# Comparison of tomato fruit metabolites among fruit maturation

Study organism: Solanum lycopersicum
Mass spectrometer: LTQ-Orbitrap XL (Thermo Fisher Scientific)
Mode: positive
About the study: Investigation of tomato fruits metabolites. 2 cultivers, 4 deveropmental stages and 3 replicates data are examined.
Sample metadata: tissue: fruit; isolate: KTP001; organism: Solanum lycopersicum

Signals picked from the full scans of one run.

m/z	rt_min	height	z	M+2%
182.081	8.85	4.7e4	-	-
349.089	8.85	4.1e4	-	-
577.754	8.85	4.1e4	-	-
190.064	8.85	3.5e4	-	-
163.075	8.88	1.6e5	-	-
360.165	8.88	7.1e4	-	-
327.088	8.88	6.0e4	-	-
372.165	8.88	4.7e4	1	-
360.129	8.88	3.7e4	-	-
578.100	8.88	3.5e4	-	-
298.212	8.91	9.5e4	-	-
131.049	8.93	6.5e4	-	-
577.926	8.93	4.8e4	-	-
327.097	8.93	3.4e4	-	-
480.171	8.96	6.5e4	1	-
346.150	8.96	3.2e4	-	-
578.174	8.99	3.6e4	-	-
223.133	9.02	6.6e4	-	-
193.122	9.02	4.7e4	-	-
403.196	9.05	7.4e4	1	-
149.023	9.05	5.0e4	-	-
352.160	9.11	5.1e4	-	-
325.113	9.14	1.3e5	-	-
185.117	9.14	5.8e4	-	-
173.081	9.14	3.6e4	-	-
271.118	9.14	3.2e4	-	-
285.097	9.17	1.3e5	1	-
183.102	9.17	1.1e5	1	-
362.181	9.17	1.1e5	1	-
167.070	9.17	1.1e5	-	-
302.123	9.17	1.1e5	1	-
578.064	9.17	4.1e4	-	-
578.077	9.17	3.3e4	-	-
598.234	9.20	5.9e4	1	-
171.138	9.20	3.9e4	-	-
276.180	9.23	9.2e4	1	-
153.127	9.23	6.8e4	-	-
438.233	9.26	9.2e4	1	-
258.170	9.26	4.3e4	-	-
578.272	9.26	4.0e4	-	-
442.101	9.26	3.5e4	-	-
475.192	9.29	7.4e4	-	-
199.297	9.29	6.4e4	-	-
274.165	9.29	4.7e4	-	-
577.976	9.29	4.5e4	-	-
578.019	9.36	4.0e4	-	-
343.102	9.39	2.2e5	1	-
325.092	9.39	1.8e5	1	21
577.877	9.39	3.6e4	-	-
235.175	9.39	3.6e4	-	-
163.039	9.42	2.1e5	1	-
517.155	9.42	6.2e4	-	-
281.099	9.42	5.0e4	-	-
578.036	9.42	3.4e4	-	-
360.129	9.45	7.1e4	-	-
685.198	9.45	6.2e4	-	-
531.171	9.45	5.0e4	-	-
577.959	9.45	3.8e4	-	-
413.141	9.48	1.1e5	1	-
430.228	9.48	3.9e4	-	-
578.074	9.51	3.6e4	-	-
578.125	9.51	3.5e4	-	-
295.102	9.51	3.2e4	-	-
532.250	9.54	5.7e4	-	-
230.139	9.54	4.0e4	-	-
248.128	9.54	4.0e4	-	-
190.052	9.54	3.8e4	-	-
578.087	9.54	3.7e4	-	-
190.066	9.54	3.6e4	-	-
398.202	9.56	9.5e4	-	-
199.289	9.56	3.8e4	-	-
190.076	9.56	3.2e4	-	-
327.073	9.62	6.3e4	-	-
179.070	9.62	5.4e4	-	-
190.048	9.62	3.6e4	-	-
359.134	9.62	3.2e4	-	-
197.081	9.65	6.4e4	-	-
235.184	9.65	5.6e4	-	-
132.004	9.65	4.4e4	-	-
147.044	9.71	2.1e5	1	-
199.296	9.71	6.5e4	-	-
319.151	9.75	2.2e5	1	-
344.134	9.75	2.0e5	1	-
276.180	9.75	1.5e5	1	-
258.170	9.75	1.3e5	-	-
349.089	9.75	6.9e4	-	-
244.118	9.75	5.8e4	-	-
577.681	9.75	3.8e4	-	-
577.656	9.75	3.4e4	-	-
372.165	9.75	3.2e4	-	-
577.858	9.78	3.5e4	-	-
327.068	9.78	3.4e4	-	-
368.156	9.78	3.2e4	-	-
332.170	9.81	1.0e5	1	-
309.097	9.81	3.7e4	-	-
195.065	9.84	2.6e5	1	-
177.055	9.84	1.4e5	-	-
374.145	9.84	9.4e4	1	-
577.700	9.84	3.2e4	-	-
153.127	9.87	7.6e4	-	-
